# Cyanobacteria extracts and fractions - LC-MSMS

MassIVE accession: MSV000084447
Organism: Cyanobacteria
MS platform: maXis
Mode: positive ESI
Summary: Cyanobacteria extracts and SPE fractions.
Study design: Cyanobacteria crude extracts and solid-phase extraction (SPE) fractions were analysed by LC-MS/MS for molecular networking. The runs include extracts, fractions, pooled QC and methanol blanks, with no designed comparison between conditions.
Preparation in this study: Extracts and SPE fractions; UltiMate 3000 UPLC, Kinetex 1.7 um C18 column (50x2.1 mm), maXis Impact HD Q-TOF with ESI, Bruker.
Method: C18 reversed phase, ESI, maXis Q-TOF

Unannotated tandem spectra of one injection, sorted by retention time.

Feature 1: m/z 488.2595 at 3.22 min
masses <- c(114.065, 120.056, 142.064, 150.070, 170.077, 215.101, 220.117, 295.152, 298.165, 308.150, 326.159, 328.193, 376.715, 468.257)
heights <- c(23, 12, 40, 100, 59, 28, 12, 22, 21, 32, 21, 18, 20, 11)

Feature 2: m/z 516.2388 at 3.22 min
masses <- c(150.070, 151.073, 170.076, 229.985, 308.118, 309.120, 355.158, 435.684, 457.698, 485.221, 494.225, 507.231, 507.730, 516.239)
heights <- c(80, 12, 11, 12, 41, 9, 11, 10, 9, 12, 15, 25, 11, 100)

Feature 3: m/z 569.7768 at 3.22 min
masses <- c(70.034, 140.084, 141.087, 150.069, 168.082, 186.093, 223.128, 251.126, 295.152, 334.166, 417.208, 435.226, 488.225, 488.730)
heights <- c(13, 100, 12, 59, 88, 17, 13, 16, 12, 15, 21, 11, 37, 33)

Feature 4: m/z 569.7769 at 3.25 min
masses <- c(112.049, 140.048, 140.084, 150.069, 168.081, 170.077, 186.095, 188.109, 215.102, 334.165, 417.207, 436.237, 488.226, 488.728)
heights <- c(22, 25, 97, 97, 100, 21, 20, 38, 20, 17, 16, 17, 59, 50)

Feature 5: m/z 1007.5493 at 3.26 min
masses <- c(168.081, 209.111, 243.099, 420.186, 421.190, 435.216, 436.182, 512.253, 512.761, 963.520, 964.527, 989.532, 990.536, 1007.549)
heights <- c(1, 1, 2, 2, 1, 1, 1, 2, 1, 2, 1, 1, 1, 100)

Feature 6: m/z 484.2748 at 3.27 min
masses <- c(136.089, 140.084, 150.069, 168.082, 170.075, 181.115, 185.073, 226.139, 295.154, 308.149, 334.165, 352.179, 372.727, 373.228)
heights <- c(43, 83, 100, 56, 15, 27, 17, 16, 16, 18, 28, 15, 33, 16)

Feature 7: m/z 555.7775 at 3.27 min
masses <- c(112.050, 140.048, 140.084, 150.070, 168.082, 170.077, 195.094, 215.102, 223.092, 243.098, 295.154, 306.134, 389.176, 408.207)
heights <- c(52, 67, 63, 100, 59, 37, 22, 56, 36, 32, 26, 24, 51, 58)

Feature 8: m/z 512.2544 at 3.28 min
masses <- c(140.084, 142.063, 150.070, 167.063, 168.082, 170.076, 184.033, 215.102, 268.117, 269.133, 274.131, 308.118, 503.247, 512.254)
heights <- c(48, 14, 94, 14, 35, 30, 30, 21, 17, 14, 36, 32, 17, 100)

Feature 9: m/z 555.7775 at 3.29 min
masses <- c(112.050, 140.048, 140.085, 150.070, 168.082, 170.077, 215.102, 220.117, 243.098, 295.154, 389.175, 408.204, 475.217, 475.719)
heights <- c(36, 37, 73, 100, 59, 25, 42, 21, 19, 19, 37, 38, 60, 30)

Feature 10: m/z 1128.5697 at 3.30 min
masses <- c(150.069, 168.082, 215.101, 243.098, 382.191, 408.207, 409.210, 420.186, 421.189, 503.225, 574.287, 1110.559, 1111.562, 1112.563)
heights <- c(25, 32, 18, 49, 21, 88, 21, 100, 27, 23, 28, 64, 42, 16)

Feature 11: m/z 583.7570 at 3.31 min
masses <- c(140.086, 150.069, 308.117, 344.134, 432.664, 446.673, 491.202, 491.702, 492.205, 505.217, 505.719, 506.221, 514.219, 583.756)
heights <- c(5, 27, 13, 5, 6, 7, 64, 30, 12, 100, 62, 19, 6, 57)

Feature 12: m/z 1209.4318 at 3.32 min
masses <- c(216.106, 243.099, 382.190, 383.192, 400.202, 498.099, 500.097, 513.289, 514.292, 811.307, 1127.474, 1128.476, 1129.472, 1130.476)
heights <- c(17, 24, 94, 19, 55, 36, 32, 100, 26, 13, 23, 14, 22, 13)

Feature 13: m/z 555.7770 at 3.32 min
masses <- c(112.050, 120.056, 140.048, 140.084, 150.070, 168.082, 170.076, 215.102, 251.123, 389.174, 408.204, 417.207, 475.217, 475.720)
heights <- c(24, 18, 23, 100, 89, 91, 34, 42, 25, 30, 27, 24, 32, 20)

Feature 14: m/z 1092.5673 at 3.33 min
masses <- c(215.100, 229.985, 243.097, 324.143, 326.161, 342.158, 439.248, 498.101, 500.098, 933.476, 934.476, 1089.400, 1090.406, 1092.568)
heights <- c(12, 12, 22, 15, 15, 17, 23, 11, 32, 14, 11, 88, 54, 100)

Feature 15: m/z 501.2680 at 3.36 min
masses <- c(140.084, 150.069, 168.081, 170.077, 215.101, 220.117, 226.139, 254.135, 295.153, 298.165, 334.167, 366.208, 389.722, 390.224)
heights <- c(89, 100, 60, 42, 22, 14, 20, 14, 19, 16, 39, 14, 38, 19)

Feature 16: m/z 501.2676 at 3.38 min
masses <- c(140.084, 150.070, 168.081, 170.077, 215.102, 226.140, 274.131, 295.156, 298.164, 334.167, 389.721, 390.223, 498.239, 498.738)
heights <- c(64, 100, 47, 32, 23, 15, 21, 14, 15, 29, 32, 18, 30, 24)

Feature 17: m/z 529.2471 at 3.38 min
masses <- c(140.083, 150.069, 227.986, 308.119, 309.122, 368.166, 391.171, 448.693, 470.707, 507.235, 507.734, 520.243, 520.743, 529.247)
heights <- c(6, 43, 8, 27, 7, 7, 6, 7, 6, 10, 6, 10, 9, 100)

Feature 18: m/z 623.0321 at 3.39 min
masses <- c(289.932, 331.944, 351.951, 393.963, 413.971, 415.967, 455.983, 457.979, 475.990, 477.985, 540.004, 541.007, 558.015, 623.032)
heights <- c(6, 8, 6, 14, 10, 9, 14, 5, 15, 26, 70, 8, 22, 100)

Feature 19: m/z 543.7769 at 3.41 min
masses <- c(114.066, 142.064, 150.069, 170.076, 197.112, 215.101, 215.123, 227.986, 229.984, 250.103, 308.151, 326.159, 391.191, 541.171)
heights <- c(39, 62, 100, 39, 22, 32, 24, 42, 25, 20, 24, 18, 53, 19)

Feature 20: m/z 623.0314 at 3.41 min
masses <- c(289.931, 331.944, 351.951, 393.964, 413.971, 415.967, 455.983, 457.978, 475.990, 477.985, 540.004, 541.006, 558.015, 623.032)
heights <- c(4, 9, 5, 14, 11, 9, 14, 5, 15, 30, 82, 9, 25, 100)

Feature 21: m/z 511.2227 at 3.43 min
masses <- c(114.067, 136.089, 142.064, 150.069, 181.114, 185.075, 227.987, 229.984, 298.165, 308.147, 326.161, 354.728, 359.720, 368.725)
heights <- c(64, 100, 81, 70, 45, 25, 78, 78, 35, 51, 38, 26, 33, 27)

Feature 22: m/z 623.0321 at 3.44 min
masses <- c(331.944, 351.951, 393.964, 413.971, 415.966, 455.983, 457.979, 475.990, 477.986, 478.986, 540.004, 541.007, 558.015, 623.032)
heights <- c(9, 6, 16, 9, 10, 14, 5, 16, 28, 4, 75, 8, 26, 100)

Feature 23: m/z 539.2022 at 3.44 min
masses <- c(227.986, 229.985, 282.118, 330.152, 338.164, 352.046, 354.044, 361.169, 507.221, 516.193, 517.190, 529.200, 530.198, 539.202)
heights <- c(49, 45, 9, 9, 13, 23, 34, 13, 12, 13, 15, 10, 16, 100)

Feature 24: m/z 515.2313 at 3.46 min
masses <- c(114.066, 142.064, 150.070, 170.077, 184.034, 215.102, 298.165, 308.118, 308.147, 376.711, 456.689, 493.217, 506.226, 515.231)
heights <- c(14, 24, 81, 30, 30, 15, 15, 39, 16, 13, 16, 14, 25, 100)

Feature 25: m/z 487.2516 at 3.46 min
masses <- c(120.056, 142.100, 150.070, 167.062, 170.076, 170.096, 215.102, 224.086, 243.099, 250.105, 268.117, 295.155, 298.144, 384.712)
heights <- c(13, 30, 100, 13, 48, 41, 20, 14, 12, 15, 43, 21, 14, 12)

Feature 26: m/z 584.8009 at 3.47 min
masses <- c(140.084, 150.069, 168.081, 169.085, 186.093, 251.125, 305.161, 334.168, 371.703, 429.238, 436.240, 447.258, 464.257, 558.014)
heights <- c(100, 48, 72, 10, 13, 9, 9, 34, 11, 13, 20, 12, 11, 10)

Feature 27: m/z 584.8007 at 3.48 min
masses <- c(70.033, 106.039, 140.084, 141.088, 150.070, 168.082, 186.096, 251.123, 334.167, 371.703, 436.240, 447.256, 464.257, 558.017)
heights <- c(10, 10, 100, 12, 40, 67, 12, 10, 37, 11, 14, 11, 14, 13)

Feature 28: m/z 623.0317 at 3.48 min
masses <- c(289.932, 331.944, 351.953, 393.964, 413.971, 415.966, 455.983, 457.981, 475.990, 477.986, 540.004, 541.008, 558.015, 623.032)
heights <- c(5, 7, 5, 15, 9, 11, 14, 4, 15, 27, 76, 8, 23, 100)

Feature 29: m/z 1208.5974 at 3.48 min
masses <- c(382.191, 400.199, 513.289, 959.491, 960.495, 1023.483, 1115.420, 1117.418, 1118.419, 1137.435, 1144.596, 1145.602, 1146.603, 1208.597)
heights <- c(3, 4, 6, 10, 5, 3, 4, 6, 3, 3, 40, 23, 6, 100)

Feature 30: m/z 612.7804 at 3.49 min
masses <- c(140.084, 150.070, 168.082, 334.169, 488.225, 488.727, 489.227, 520.225, 520.729, 521.227, 580.782, 581.281, 583.790, 612.780)
heights <- c(33, 17, 22, 9, 100, 54, 24, 37, 20, 8, 12, 8, 9, 16)

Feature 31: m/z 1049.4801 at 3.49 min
masses <- c(215.104, 243.097, 308.151, 326.162, 439.251, 498.097, 500.096, 515.234, 515.737, 556.201, 1045.534, 1046.538, 1047.538, 1049.480)
heights <- c(10, 21, 21, 21, 21, 24, 12, 18, 13, 9, 13, 13, 18, 100)

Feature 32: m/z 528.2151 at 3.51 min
masses <- c(114.066, 142.063, 170.077, 185.073, 215.102, 226.140, 227.986, 229.985, 298.166, 308.150, 326.162, 376.714, 377.215, 468.255)
heights <- c(52, 90, 100, 26, 47, 29, 85, 88, 42, 56, 28, 47, 27, 25)

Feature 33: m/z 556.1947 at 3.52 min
masses <- c(227.986, 229.985, 355.157, 378.161, 386.032, 388.031, 507.222, 525.177, 533.182, 534.181, 545.239, 546.190, 547.190, 556.195)
heights <- c(40, 40, 10, 12, 22, 20, 11, 7, 11, 12, 16, 11, 13, 100)

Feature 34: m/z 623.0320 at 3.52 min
masses <- c(289.930, 331.944, 351.951, 393.964, 413.971, 415.967, 455.983, 457.979, 475.991, 477.986, 540.004, 541.007, 558.016, 623.032)
heights <- c(5, 7, 7, 17, 11, 11, 15, 6, 18, 29, 79, 8, 25, 100)

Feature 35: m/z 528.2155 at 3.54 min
masses <- c(114.065, 142.063, 170.076, 185.074, 215.101, 226.141, 227.986, 229.984, 243.100, 298.165, 308.150, 326.161, 328.189, 376.709)
heights <- c(50, 66, 100, 23, 41, 21, 85, 58, 24, 37, 41, 22, 21, 26)

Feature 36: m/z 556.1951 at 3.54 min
masses <- c(227.986, 229.985, 355.156, 378.160, 386.032, 388.030, 507.223, 533.183, 534.184, 545.238, 546.190, 547.192, 547.692, 556.194)
heights <- c(56, 53, 13, 13, 30, 26, 16, 12, 16, 22, 13, 13, 12, 100)

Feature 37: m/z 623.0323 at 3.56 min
masses <- c(289.932, 331.945, 351.951, 393.963, 413.971, 415.967, 455.982, 457.978, 475.991, 477.986, 540.004, 541.006, 558.016, 623.031)
heights <- c(4, 9, 6, 17, 12, 9, 14, 5, 17, 30, 79, 9, 27, 100)

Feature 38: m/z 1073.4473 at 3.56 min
masses <- c(215.102, 243.098, 308.150, 309.152, 326.161, 327.164, 439.250, 440.255, 498.099, 499.101, 500.097, 501.100, 914.351, 1055.441)
heights <- c(17, 42, 72, 14, 100, 21, 99, 19, 61, 17, 63, 20, 13, 15)

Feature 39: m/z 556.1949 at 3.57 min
masses <- c(140.083, 150.069, 227.986, 229.983, 295.127, 378.159, 386.031, 388.030, 507.221, 525.175, 545.241, 546.188, 547.190, 556.194)
heights <- c(14, 15, 61, 40, 16, 19, 26, 35, 14, 14, 19, 15, 14, 100)

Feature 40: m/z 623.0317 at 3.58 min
masses <- c(289.933, 331.945, 351.952, 393.964, 413.971, 415.966, 455.983, 457.980, 475.990, 477.986, 540.005, 541.008, 558.015, 623.032)
heights <- c(5, 9, 6, 20, 12, 12, 17, 6, 20, 29, 85, 11, 29, 100)

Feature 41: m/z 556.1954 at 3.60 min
masses <- c(112.049, 140.049, 140.084, 150.070, 168.081, 186.130, 227.987, 229.985, 306.134, 334.167, 386.031, 388.030, 545.237, 556.196)
heights <- c(34, 31, 61, 66, 50, 20, 42, 49, 53, 21, 29, 33, 24, 100)

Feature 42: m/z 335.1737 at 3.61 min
masses <- c(91.026, 93.042, 105.041, 107.060, 119.059, 131.063, 133.077, 135.056, 143.061, 149.074, 157.079, 173.078, 177.074, 335.173)
heights <- c(6, 8, 10, 8, 11, 9, 10, 6, 7, 6, 8, 8, 6, 100)

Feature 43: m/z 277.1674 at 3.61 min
masses <- c(81.039, 93.041, 95.057, 105.044, 109.039, 111.018, 119.059, 129.045, 137.037, 138.043, 151.054, 175.093, 274.260, 275.266)
heights <- c(12, 5, 5, 6, 16, 4, 5, 4, 100, 8, 5, 5, 7, 14)

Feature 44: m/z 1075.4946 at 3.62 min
masses <- c(215.102, 229.983, 243.098, 308.150, 309.153, 326.160, 327.163, 439.250, 440.254, 498.102, 499.101, 500.096, 501.099, 1075.494)
heights <- c(4, 4, 6, 12, 4, 15, 4, 14, 5, 8, 3, 14, 4, 100)

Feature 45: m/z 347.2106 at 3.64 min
masses <- c(91.024, 105.042, 131.060, 133.077, 143.063, 157.076, 159.096, 169.079, 171.096, 173.109, 197.114, 299.190, 331.211, 347.208)
heights <- c(9, 13, 15, 10, 10, 11, 7, 9, 9, 12, 9, 10, 9, 100)

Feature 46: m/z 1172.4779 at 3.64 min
masses <- c(168.082, 251.125, 352.178, 408.243, 417.208, 436.239, 437.242, 576.301, 602.318, 620.329, 1013.382, 1169.484, 1170.480, 1172.479)
heights <- c(47, 17, 18, 14, 16, 100, 23, 12, 40, 18, 13, 12, 83, 80)

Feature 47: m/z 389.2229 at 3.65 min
masses <- c(131.062, 156.994, 172.991, 195.015, 225.021, 235.099, 258.077, 323.128, 333.161, 343.175, 371.182, 387.173, 387.205, 389.222)
heights <- c(5, 5, 5, 5, 7, 5, 6, 6, 5, 6, 5, 9, 8, 100)

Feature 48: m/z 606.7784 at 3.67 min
masses <- c(150.070, 308.119, 455.684, 456.186, 505.216, 505.721, 513.217, 513.714, 514.224, 514.726, 531.167, 548.236, 597.772, 606.775)
heights <- c(87, 55, 36, 22, 47, 27, 71, 43, 100, 69, 29, 20, 24, 50)

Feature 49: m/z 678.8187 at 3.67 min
masses <- c(140.084, 168.082, 169.086, 170.076, 215.102, 223.131, 243.102, 251.127, 334.169, 336.097, 417.214, 436.238, 552.117, 553.112)
heights <- c(100, 96, 21, 22, 50, 18, 32, 33, 29, 72, 38, 57, 22, 21)

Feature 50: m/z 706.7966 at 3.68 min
masses <- c(513.215, 513.718, 514.219, 598.228, 598.733, 599.225, 605.769, 606.270, 606.773, 608.774, 614.244, 614.743, 615.244, 706.799)
heights <- c(100, 71, 13, 43, 37, 19, 62, 52, 15, 12, 64, 48, 19, 93)

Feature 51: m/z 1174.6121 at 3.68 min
masses <- c(140.084, 168.082, 251.126, 352.178, 408.241, 417.209, 436.181, 436.239, 437.242, 576.302, 602.317, 603.323, 620.327, 1154.583)
heights <- c(15, 54, 17, 26, 16, 14, 19, 100, 28, 12, 40, 14, 17, 15)

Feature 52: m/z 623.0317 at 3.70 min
masses <- c(289.931, 331.944, 351.952, 353.948, 393.964, 413.971, 415.965, 455.984, 475.991, 477.986, 540.004, 541.006, 558.015, 623.032)
heights <- c(5, 9, 7, 4, 15, 10, 10, 15, 16, 28, 79, 10, 27, 100)

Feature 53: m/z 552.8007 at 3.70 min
masses <- c(136.089, 140.084, 150.069, 168.082, 181.114, 186.095, 186.130, 209.112, 251.125, 334.168, 417.208, 435.218, 436.237, 450.261)
heights <- c(19, 86, 47, 100, 39, 12, 13, 22, 25, 21, 43, 11, 28, 17)

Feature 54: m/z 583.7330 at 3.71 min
masses <- c(140.085, 150.070, 168.081, 274.132, 327.143, 429.683, 479.220, 488.225, 488.727, 489.228, 489.730, 580.779, 581.281, 581.783)
heights <- c(8, 21, 6, 10, 4, 7, 6, 100, 58, 21, 7, 25, 16, 10)

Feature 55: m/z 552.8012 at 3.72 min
masses <- c(136.089, 140.084, 150.069, 168.082, 181.115, 209.111, 227.986, 229.985, 251.124, 295.154, 334.167, 417.207, 436.239, 450.260)
heights <- c(18, 100, 58, 93, 38, 20, 17, 14, 23, 12, 21, 42, 28, 14)

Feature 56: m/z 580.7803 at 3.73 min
masses <- c(140.084, 150.069, 168.082, 215.103, 274.131, 327.144, 429.682, 430.184, 479.220, 488.225, 488.727, 489.228, 489.728, 580.779)
heights <- c(11, 14, 11, 3, 8, 4, 7, 4, 6, 100, 56, 17, 4, 31)

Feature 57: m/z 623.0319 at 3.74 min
masses <- c(289.932, 331.945, 351.950, 393.964, 413.970, 415.967, 455.983, 457.979, 475.990, 477.986, 540.004, 541.008, 558.015, 623.032)
heights <- c(6, 9, 6, 17, 10, 11, 16, 5, 17, 30, 78, 8, 25, 100)

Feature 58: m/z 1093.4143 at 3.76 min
masses <- c(554.184, 554.698, 555.189, 1091.414, 1093.414)
heights <- c(2, 3, 3, 76, 100)

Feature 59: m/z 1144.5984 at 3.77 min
masses <- c(308.149, 326.163, 334.167, 436.238, 439.252, 488.227, 576.011, 580.785, 581.279, 959.489, 960.493, 961.498, 1126.579, 1144.599)
heights <- c(1, 1, 1, 1, 2, 1, 1, 2, 1, 17, 10, 3, 1, 100)

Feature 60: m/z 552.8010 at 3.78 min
masses <- c(136.089, 140.084, 150.069, 168.082, 181.114, 186.093, 186.130, 209.112, 251.124, 274.132, 334.168, 417.208, 435.219, 436.237)
heights <- c(20, 100, 68, 89, 45, 12, 13, 17, 22, 16, 20, 44, 14, 29)

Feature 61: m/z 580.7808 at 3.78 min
masses <- c(140.085, 150.070, 168.081, 170.077, 215.102, 243.099, 274.132, 334.167, 417.207, 436.239, 488.226, 488.727, 489.227, 580.780)
heights <- c(45, 35, 28, 8, 16, 9, 9, 8, 11, 12, 100, 55, 18, 30)

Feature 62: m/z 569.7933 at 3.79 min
masses <- c(70.034, 140.084, 141.088, 150.070, 168.082, 170.076, 186.093, 215.102, 243.099, 251.126, 334.166, 417.207, 418.212, 436.238)
heights <- c(12, 100, 11, 59, 100, 24, 12, 35, 22, 19, 16, 42, 12, 24)

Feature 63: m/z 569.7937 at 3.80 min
masses <- c(70.034, 120.056, 140.084, 150.070, 168.082, 170.077, 215.101, 223.129, 243.098, 251.125, 334.167, 417.208, 418.211, 436.238)
heights <- c(11, 12, 100, 61, 100, 23, 38, 13, 15, 21, 19, 42, 14, 20)

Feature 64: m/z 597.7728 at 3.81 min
masses <- c(150.070, 308.118, 344.135, 367.138, 446.677, 447.180, 455.686, 496.212, 496.715, 505.218, 505.719, 506.221, 506.723, 597.772)
heights <- c(16, 8, 4, 4, 7, 4, 4, 8, 4, 100, 62, 18, 4, 34)

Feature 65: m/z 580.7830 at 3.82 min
masses <- c(70.034, 140.084, 150.070, 168.082, 170.075, 215.102, 243.098, 251.126, 334.167, 417.205, 436.240, 488.223, 488.729, 580.784)
heights <- c(13, 100, 71, 80, 16, 37, 18, 23, 16, 31, 25, 66, 36, 19)

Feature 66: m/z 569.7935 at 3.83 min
masses <- c(120.055, 140.084, 150.070, 168.082, 169.085, 170.077, 186.094, 215.101, 243.099, 251.124, 295.153, 334.168, 417.208, 436.238)
heights <- c(11, 100, 53, 86, 13, 21, 13, 33, 18, 19, 13, 21, 40, 21)

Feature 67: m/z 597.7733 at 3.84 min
masses <- c(140.084, 150.070, 308.117, 344.134, 446.678, 447.177, 496.210, 496.716, 505.218, 505.720, 506.222, 506.722, 507.217, 597.771)
heights <- c(8, 21, 12, 6, 8, 5, 11, 5, 100, 61, 19, 7, 5, 35)

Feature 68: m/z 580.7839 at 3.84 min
masses <- c(120.055, 140.084, 150.069, 168.082, 170.075, 215.101, 243.099, 295.156, 334.166, 417.211, 436.236, 488.226, 488.729, 580.780)
heights <- c(20, 94, 92, 100, 21, 51, 25, 16, 21, 31, 26, 72, 36, 28)

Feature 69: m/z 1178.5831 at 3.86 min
masses <- c(140.082, 168.081, 215.102, 326.140, 334.168, 417.204, 436.241, 602.320, 993.480, 994.478, 995.473, 1160.570, 1161.578, 1178.581)
heights <- c(3, 6, 2, 2, 5, 3, 6, 2, 11, 7, 2, 4, 3, 100)

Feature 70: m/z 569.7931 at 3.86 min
masses <- c(140.084, 141.087, 150.070, 168.082, 170.077, 179.063, 215.102, 223.128, 243.096, 295.153, 298.143, 334.165, 417.207, 436.235)
heights <- c(90, 13, 42, 100, 15, 15, 27, 18, 21, 13, 21, 29, 33, 25)

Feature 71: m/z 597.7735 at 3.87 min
masses <- c(140.083, 150.070, 168.084, 308.120, 344.140, 446.678, 447.177, 496.211, 496.719, 505.217, 505.719, 506.222, 567.226, 597.771)
heights <- c(15, 36, 10, 31, 13, 14, 13, 16, 10, 100, 58, 18, 9, 40)

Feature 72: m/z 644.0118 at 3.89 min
masses <- c(70.033, 140.084, 170.078, 215.101, 243.095, 251.117, 331.180, 332.181, 333.193, 334.196, 335.170, 337.182, 396.149, 644.007)
heights <- c(10, 21, 12, 11, 10, 9, 59, 25, 100, 13, 17, 11, 10, 32)

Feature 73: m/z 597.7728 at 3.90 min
masses <- c(120.056, 140.083, 150.068, 168.081, 308.118, 446.674, 496.208, 496.714, 505.219, 505.717, 506.217, 588.776, 589.265, 597.772)
heights <- c(12, 32, 32, 26, 19, 20, 21, 14, 100, 78, 21, 16, 18, 38)

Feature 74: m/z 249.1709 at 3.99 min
masses <- c(79.024, 91.026, 93.042, 95.057, 105.043, 107.059, 119.061, 129.045, 131.062, 133.077, 135.094, 145.078, 147.094, 161.112)
heights <- c(58, 73, 100, 18, 59, 47, 41, 18, 18, 44, 16, 27, 40, 14)

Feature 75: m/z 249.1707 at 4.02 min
masses <- c(79.024, 81.040, 91.026, 93.042, 95.059, 105.020, 105.043, 107.060, 119.060, 131.062, 133.078, 135.094, 145.079, 147.094)
heights <- c(53, 31, 100, 97, 16, 18, 64, 30, 53, 14, 37, 21, 25, 23)

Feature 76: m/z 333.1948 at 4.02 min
masses <- c(79.024, 91.028, 93.041, 105.042, 117.044, 131.061, 143.063, 147.058, 149.072, 157.080, 159.095, 161.076, 177.071, 333.193)
heights <- c(20, 16, 15, 24, 18, 15, 16, 12, 15, 16, 13, 16, 19, 100)

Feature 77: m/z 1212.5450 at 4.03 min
masses <- c(417.203, 436.231, 513.293, 614.759, 1027.436, 1028.436, 1029.441, 1029.530, 1030.443, 1194.531, 1195.529, 1196.556, 1210.603, 1212.545)
heights <- c(1, 1, 1, 1, 13, 9, 7, 1, 3, 1, 1, 1, 1, 100)

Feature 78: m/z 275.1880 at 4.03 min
masses <- c(81.040, 91.025, 93.041, 105.043, 107.060, 117.045, 119.061, 121.076, 131.061, 133.078, 143.061, 145.080, 147.095, 159.096)
heights <- c(10, 36, 15, 100, 15, 24, 45, 15, 39, 74, 11, 22, 32, 14)

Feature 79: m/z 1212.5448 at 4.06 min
masses <- c(168.080, 331.120, 333.194, 1027.442, 1028.442, 1029.441, 1029.536, 1030.420, 1030.515, 1174.549, 1194.544, 1195.548, 1210.638, 1212.546)
heights <- c(2, 1, 1, 18, 8, 9, 2, 2, 1, 1, 1, 2, 1, 100)

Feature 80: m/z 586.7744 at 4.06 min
masses <- c(140.084, 168.082, 170.078, 186.093, 215.102, 243.098, 251.127, 323.084, 333.195, 341.096, 417.208, 436.239, 558.014, 585.267)
heights <- c(95, 100, 27, 20, 46, 19, 23, 20, 20, 19, 40, 27, 35, 70)

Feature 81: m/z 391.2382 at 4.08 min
masses <- c(197.029, 255.075, 267.078, 271.069, 273.088, 285.090, 287.113, 305.134, 323.143, 349.159, 367.170, 389.182, 389.223, 391.237)
heights <- c(8, 8, 7, 10, 16, 7, 12, 16, 17, 9, 7, 10, 12, 100)

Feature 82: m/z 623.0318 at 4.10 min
masses <- c(289.931, 331.945, 351.950, 393.964, 413.970, 415.967, 455.982, 457.980, 475.990, 477.985, 540.004, 541.007, 558.016, 623.032)
heights <- c(6, 9, 6, 19, 12, 12, 17, 5, 18, 30, 84, 9, 25, 100)

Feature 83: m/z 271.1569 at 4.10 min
masses <- c(91.026, 117.045, 128.038, 129.046, 131.061, 141.047, 142.052, 143.063, 154.056, 155.064, 167.065, 169.082, 179.067, 211.131)
heights <- c(28, 39, 27, 38, 33, 74, 28, 33, 23, 100, 30, 99, 22, 30)

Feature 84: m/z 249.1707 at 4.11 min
masses <- c(79.024, 81.040, 91.026, 93.042, 105.043, 107.059, 119.061, 129.047, 131.062, 133.078, 143.062, 145.079, 147.094, 171.097)
heights <- c(33, 20, 80, 57, 91, 37, 86, 29, 37, 100, 21, 22, 55, 18)

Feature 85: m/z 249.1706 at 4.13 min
masses <- c(77.009, 79.023, 81.040, 91.026, 93.042, 105.044, 107.059, 117.045, 119.061, 129.046, 131.063, 133.078, 147.095, 189.145)
heights <- c(17, 62, 26, 78, 85, 90, 19, 21, 100, 24, 35, 90, 54, 18)

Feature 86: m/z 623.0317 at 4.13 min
masses <- c(289.932, 331.944, 351.951, 393.964, 413.971, 415.965, 455.983, 457.978, 475.991, 477.985, 540.004, 541.008, 558.016, 623.032)
heights <- c(5, 8, 7, 16, 11, 10, 15, 4, 16, 30, 76, 10, 27, 100)

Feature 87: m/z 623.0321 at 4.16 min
masses <- c(331.944, 351.952, 357.195, 393.964, 413.971, 415.967, 455.982, 457.980, 475.990, 477.985, 540.004, 541.006, 558.016, 623.032)
heights <- c(8, 5, 4, 16, 10, 11, 13, 5, 14, 29, 73, 8, 24, 100)

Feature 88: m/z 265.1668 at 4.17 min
masses <- c(79.024, 81.041, 91.026, 93.042, 105.044, 107.022, 117.044, 123.057, 131.061, 133.078, 135.057, 149.074, 161.075, 177.108)
heights <- c(47, 22, 57, 21, 49, 51, 61, 35, 40, 37, 45, 100, 31, 60)

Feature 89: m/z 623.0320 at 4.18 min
masses <- c(289.931, 331.945, 351.952, 393.964, 413.971, 415.967, 455.982, 457.979, 475.990, 477.985, 540.004, 541.005, 558.015, 623.031)
heights <- c(5, 9, 7, 19, 13, 9, 15, 5, 18, 32, 78, 10, 24, 100)

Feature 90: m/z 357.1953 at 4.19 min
masses <- c(81.042, 125.999, 131.064, 133.077, 147.098, 156.058, 167.022, 188.899, 229.066, 243.083, 253.062, 297.184, 355.176, 357.196)
heights <- c(9, 10, 7, 11, 14, 8, 8, 9, 8, 9, 9, 8, 19, 100)

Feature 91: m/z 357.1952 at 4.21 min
masses <- c(81.043, 91.028, 105.044, 109.038, 119.061, 131.063, 133.041, 133.083, 137.036, 141.044, 269.059, 355.180, 355.222, 357.196)
heights <- c(4, 5, 5, 4, 7, 8, 4, 4, 6, 4, 4, 8, 4, 100)
